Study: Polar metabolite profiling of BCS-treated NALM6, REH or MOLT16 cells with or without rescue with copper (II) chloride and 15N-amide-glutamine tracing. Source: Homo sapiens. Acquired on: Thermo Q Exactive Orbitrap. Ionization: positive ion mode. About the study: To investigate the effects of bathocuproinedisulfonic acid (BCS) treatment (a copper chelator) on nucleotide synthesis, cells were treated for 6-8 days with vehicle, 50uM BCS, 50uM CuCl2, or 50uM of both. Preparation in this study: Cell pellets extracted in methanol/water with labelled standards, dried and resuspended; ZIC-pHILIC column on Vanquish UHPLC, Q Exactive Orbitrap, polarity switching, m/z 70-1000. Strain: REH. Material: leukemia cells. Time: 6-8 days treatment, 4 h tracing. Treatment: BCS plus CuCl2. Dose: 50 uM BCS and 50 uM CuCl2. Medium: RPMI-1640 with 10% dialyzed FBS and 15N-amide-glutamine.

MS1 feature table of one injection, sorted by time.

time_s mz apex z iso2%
280 403.004 1.0e5 - -
280 398.009 9.5e4 - -
282 227.103 1.2e5 - -
282 493.980 9.4e4 - -
282 170.118 9.2e4 - -
282 151.097 8.4e4 - -
282 367.058 8.2e4 - -
282 90.330 8.0e4 - -
282 300.200 7.6e4 - -
282 336.325 7.5e4 - -
283 576.003 7.0e5 1 -
283 90.108 6.1e5 - -
283 222.097 5.4e5 - -
283 180.066 5.1e5 - -
283 809.895 2.2e5 - -
283 245.113 2.1e5 - -
283 940.002 2.0e5 - -
283 127.087 1.7e5 - -
283 101.071 1.7e5 - -
283 818.927 1.6e5 - -
283 196.108 1.6e5 - -
283 136.087 1.4e5 - -
283 240.063 9.8e4 - -
283 279.090 9.1e4 - -
283 242.066 8.7e4 - -
283 147.984 8.7e4 - -
283 192.160 8.5e4 - -
283 202.181 7.9e4 - -
283 146.118 7.2e4 - -
285 624.028 3.4e5 - -
285 256.092 2.8e5 - -
285 73.076 2.4e5 - -
285 212.103 2.4e5 - -
285 90.547 2.3e5 - -
285 255.043 2.2e5 - -
285 348.994 1.8e5 - -
285 137.082 1.8e5 - -
285 831.906 1.7e5 - -
285 173.201 1.6e5 - -
285 436.932 1.5e5 - -
285 393.286 1.4e5 - -
285 210.043 1.4e5 - -
285 626.027 1.3e5 - -
285 233.113 1.1e5 - -
285 113.023 1.0e5 - -
285 396.959 9.8e4 - -
285 267.060 9.0e4 - -
286 140.082 1.8e5 - -
286 552.020 1.1e5 - -
288 128.101 9.3e5 - -
288 594.030 1.7e5 - -
288 149.060 1.6e5 - -
288 169.097 1.0e5 - -
288 247.087 9.4e4 - -
288 123.081 8.5e4 - -
289 810.003 4.6e5 - -
289 187.181 2.6e5 - -
289 604.057 1.9e5 - -
289 211.071 1.4e5 - -
289 346.977 1.3e5 - -
289 289.102 1.3e5 - -
289 290.240 1.2e5 - -
289 178.118 1.2e5 - -
289 381.169 8.9e4 - -
290 184.061 6.6e5 - -
290 174.057 2.0e5 - -
290 103.054 1.5e5 - -
290 281.139 1.2e5 - -
290 172.141 1.1e5 - -
290 815.971 1.1e5 - -
292 118.065 2.2e5 - -
292 221.113 1.7e5 - -
292 413.775 1.4e5 - -
292 199.117 1.3e5 - -
292 132.066 1.1e5 - -
292 267.083 1.0e5 - -
292 174.107 9.2e4 - -
292 273.107 7.9e4 - -
293 414.042 4.2e5 - -
293 111.081 3.7e5 - -
293 202.091 2.9e5 - -
293 572.084 2.1e5 - -
293 158.090 1.9e5 - -
293 232.100 1.8e5 - -
293 439.063 1.5e5 - -
293 414.234 1.4e5 - -
293 175.116 1.4e5 - -
293 562.056 1.2e5 - -
293 131.049 1.1e5 - -
293 280.099 9.1e4 - -
295 124.085 2.4e5 - -
295 217.140 1.3e5 - -
295 130.123 7.5e4 - -
295 190.087 7.5e4 - -
296 86.060 9.2e4 - -
296 246.169 8.4e4 - -
298 128.107 1.2e5 - -
298 240.063 1.1e5 - -
298 332.097 1.1e5 - -
298 291.117 1.0e5 - -
298 198.149 9.0e4 - -
299 274.103 2.8e5 - -
299 124.063 2.7e5 - -
299 150.055 2.7e5 - -
299 185.056 2.2e5 - -
299 140.079 2.0e5 - -
299 234.060 1.3e5 - -
299 122.060 1.2e5 - -
299 152.108 1.2e5 - -
299 403.118 9.6e4 - -
299 380.984 9.6e4 - -
299 91.054 8.8e4 - -
299 395.993 7.6e4 - -
301 173.038 3.7e5 - -
301 216.086 3.0e5 - -
301 414.050 2.4e5 - -
301 206.066 2.1e5 - -
301 154.098 1.4e5 - -
301 187.108 1.1e5 - -
301 146.081 8.7e4 - -
301 339.025 8.7e4 - -
302 118.086 6.8e5 - -
302 182.045 2.0e5 - -
302 190.071 1.2e5 - -
303 273.118 2.2e5 - -
303 138.091 8.5e4 - -
305 313.142 1.1e5 - -
305 209.154 9.7e4 - -
305 140.017 9.3e4 - -
305 317.096 8.4e4 - -
306 83.060 5.7e5 - -
306 121.069 1.5e5 - -
306 297.107 1.3e5 - -
306 212.073 8.1e4 - -
308 414.042 4.8e5 - -
308 166.050 2.6e5 - -
308 492.985 1.9e5 - -
308 90.329 9.7e4 - -
308 274.091 9.1e4 - -
308 506.256 8.7e4 - -
309 413.959 3.6e5 - -
309 415.036 2.1e5 - -
309 811.055 1.2e5 - -
309 300.200 7.5e4 - -
311 243.060 4.6e5 - -
311 545.037 4.3e5 - -
311 103.039 1.6e5 - -
311 361.124 9.3e4 - -
311 148.067 7.9e4 - -
311 149.060 7.3e4 - -
312 225.087 3.4e5 - -
312 546.030 2.0e5 - -
312 103.751 8.3e4 - -
314 378.074 1.1e5 - -
314 170.118 7.4e4 - -
315 92.110 7.0e5 - -
315 90.219 2.6e5 - -
315 90.330 1.1e5 - -
315 344.116 7.7e4 - -
316 123.100 1.4e5 - -
316 251.095 1.4e5 - -
316 174.089 1.2e5 - -
316 439.063 1.1e5 - -
316 393.289 1.0e5 - -
318 149.064 6.4e5 - -
318 414.984 1.5e5 - -
319 417.996 3.5e5 - -
319 158.064 1.4e5 - -
319 251.185 1.1e5 - -
319 271.092 9.7e4 - -
321 362.972 1.2e5 - -
321 136.039 1.2e5 - -
321 283.078 1.1e5 - -
321 129.102 9.7e4 - -
321 395.993 7.5e4 - -
322 418.008 4.6e5 - -
322 869.937 2.2e5 1 -
322 245.193 1.2e5 - -
322 202.493 1.1e5 - -
322 560.045 9.1e4 - -
324 529.078 1.5e5 - -
324 459.974 1.2e5 - -
324 156.085 1.0e5 - -
324 179.082 8.8e4 - -
325 103.500 3.6e5 - -
325 414.229 3.3e5 - -
325 809.895 2.5e5 - -
325 90.547 1.7e5 - -
325 522.087 1.3e5 - -
325 315.173 1.0e5 - -
325 169.015 9.2e4 - -
325 150.001 9.1e4 - -
325 261.107 7.9e4 - -
325 274.091 7.6e4 - -
327 188.056 4.8e5 - -
327 414.222 2.3e5 - -
327 288.195 9.7e4 - -
327 403.303 8.0e4 - -
328 104.071 6.0e5 - -
328 379.971 5.3e5 - -
328 396.978 2.8e5 - -
328 206.102 1.5e5 - -
328 214.180 7.7e4 - -
328 165.996 7.6e4 - -
328 147.092 7.4e4 - -
329 413.967 8.1e5 - -
329 130.159 6.7e5 1 -
329 810.005 6.5e5 - -
329 414.984 2.3e5 - -
329 90.220 1.7e5 - -
331 211.071 3.0e5 - -
332 163.072 1.7e5 - -
332 414.236 1.6e5 - -
332 90.217 1.5e5 - -
334 433.329 1.2e5 - -
334 446.111 8.2e4 - -
337 413.781 3.3e5 - -
337 380.963 2.9e5 - -
337 413.918 2.7e5 - -
337 413.951 2.2e5 - -
337 414.099 1.6e5 - -
337 150.027 1.5e5 - -
338 810.035 3.8e5 - -
338 350.985 2.2e5 - -
338 105.954 1.1e5 - -
338 199.145 1.1e5 - -
340 108.044 1.9e5 - -
340 290.240 1.3e5 - -
340 735.571 8.1e4 - -
341 395.993 1.2e5 - -
341 90.330 1.2e5 - -
341 371.107 1.0e5 - -
342 667.008 1.8e5 - -
342 226.071 1.3e5 - -
342 398.009 9.8e4 - -
344 286.103 4.1e5 - -
344 127.050 3.6e5 - -
344 355.004 1.1e5 - -
344 240.050 1.1e5 - -
344 256.175 7.5e4 - -
345 332.097 4.1e5 - -
345 286.055 2.8e5 - -
345 285.107 2.6e5 - -
345 413.081 2.2e5 - -
345 403.004 2.0e5 - -
345 164.056 1.7e5 - -
345 316.065 1.3e5 - -
345 493.120 1.3e5 - -
345 266.087 1.3e5 - -
345 179.082 1.2e5 - -
345 268.081 1.1e5 - -
347 528.075 7.1e5 1 -
347 454.054 6.8e5 1 -
347 697.015 6.2e5 1 -
347 142.050 6.0e5 - -
347 398.975 3.9e5 - -
347 246.060 3.7e5 - -
347 158.118 3.7e5 - -
347 304.065 3.5e5 - -
347 205.126 3.5e5 - -
347 315.117 2.1e5 - -
347 345.085 1.6e5 - -
347 834.029 1.6e5 - -
347 329.004 1.4e5 - -
347 114.045 1.3e5 - -
347 272.076 1.2e5 - -
347 140.017 1.2e5 - -
347 172.116 1.0e5 - -
347 233.113 9.8e4 - -
347 255.061 9.5e4 - -
347 316.101 9.4e4 - -
347 258.060 9.2e4 - -
347 270.060 8.6e4 - -
347 341.043 8.1e4 - -
347 338.097 7.4e4 - -
348 127.073 8.6e5 - -
348 351.009 7.5e5 - -
348 269.076 4.4e5 - -
348 385.069 3.8e5 - -
348 535.092 3.4e5 - -
348 233.914 2.6e5 - -
348 235.913 2.3e5 - -
348 398.118 2.2e5 - -
348 329.060 2.1e5 - -
348 444.124 1.7e5 - -
348 778.966 1.5e5 - -
348 243.049 1.5e5 - -
348 346.977 1.4e5 - -
348 369.091 1.3e5 - -
348 620.060 1.3e5 - -
348 178.050 1.3e5 - -
348 217.118 1.2e5 - -
348 101.071 1.0e5 - -
348 403.097 1.0e5 - -
348 150.001 8.7e4 - -
348 145.061 8.4e4 - -
348 138.092 8.0e4 - -
350 491.983 6.1e5 - -
350 561.072 2.5e5 - -
350 336.022 1.9e5 - -
350 173.129 1.5e5 - -
350 169.061 1.4e5 - -
350 184.007 1.2e5 - -
350 318.081 1.2e5 - -
350 139.113 1.2e5 - -
350 128.059 1.2e5 - -
350 214.180 1.2e5 - -
350 303.081 1.1e5 - -
350 184.064 1.1e5 - -
350 162.009 1.1e5 - -
350 320.998 1.0e5 - -
350 329.097 1.0e5 - -
350 205.090 9.6e4 - -
350 274.103 9.1e4 - -
350 768.583 7.7e4 - -
351 679.005 3.0e5 - -
351 207.077 2.8e5 - -
351 112.039 2.4e5 - -
351 382.999 2.0e5 - -
351 362.079 1.6e5 - -
351 91.107 1.6e5 - -
351 366.984 1.6e5 - -
351 289.072 1.5e5 - -
351 88.022 1.4e5 - -
351 188.092 1.3e5 - -
351 814.628 1.2e5 - -
351 180.146 1.2e5 - -
351 200.056 1.2e5 - -
351 733.000 1.1e5 - -
351 441.058 1.1e5 - -
351 320.023 9.9e4 - -
351 89.071 9.5e4 - -
351 629.993 9.2e4 - -
351 273.107 9.1e4 - -
353 526.023 3.8e5 - -
353 113.071 2.9e5 - -
353 124.087 2.2e5 - -
353 352.320 1.4e5 - -
353 339.025 1.3e5 - -
353 154.098 1.2e5 - -
353 153.042 1.2e5 - -
353 732.551 1.1e5 - -
353 350.001 9.8e4 - -
353 396.198 9.6e4 - -
353 116.071 9.4e4 - -
353 128.107 9.4e4 - -
353 353.005 8.6e4 - -
353 285.033 8.1e4 - -
353 123.081 7.6e4 - -
354 296.096 2.9e5 - -
354 365.991 2.4e5 - -
354 227.183 2.0e5 - -
354 261.060 1.6e5 - -
354 567.062 1.2e5 - -
354 348.993 1.1e5 - -
354 302.988 1.1e5 - -
354 327.117 1.0e5 - -
354 147.092 1.0e5 - -
354 506.257 9.8e4 - -
354 831.906 9.5e4 - -
354 356.107 9.5e4 - -
354 208.170 9.4e4 - -
354 228.232 7.6e4 - -
356 162.076 6.2e5 - -
356 367.004 5.1e5 - -
356 319.019 4.4e5 - -
356 459.070 2.4e5 - -
356 734.566 2.1e5 - -
356 132.107 1.7e5 - -
357 138.116 7.9e5 - -
357 560.044 2.2e5 - -
357 132.097 2.1e5 - -
357 168.090 1.8e5 - -
357 254.011 1.2e5 - -
357 170.118 1.1e5 - -
357 461.206 1.1e5 - -
357 336.325 1.0e5 - -
357 680.008 9.2e4 - -
357 270.079 7.3e4 - -
358 119.090 2.6e5 - -
358 133.099 1.7e5 - -
358 245.193 1.2e5 - -
358 762.588 1.0e5 - -
358 297.134 9.5e4 - -
360 212.103 1.0e5 - -
360 347.096 8.3e4 - -
361 253.081 7.2e5 1 -
361 338.033 2.1e5 - -
361 172.142 1.1e5 - -
361 304.149 1.0e5 - -
361 184.108 8.6e4 - -
361 228.098 8.6e4 - -
361 746.568 7.5e4 - -
363 352.016 1.7e5 - -
363 209.092 1.2e5 - -
363 323.086 7.8e4 - -
363 181.098 7.7e4 - -
364 275.069 1.6e5 - -
364 245.113 1.5e5 - -
364 365.089 1.3e5 - -
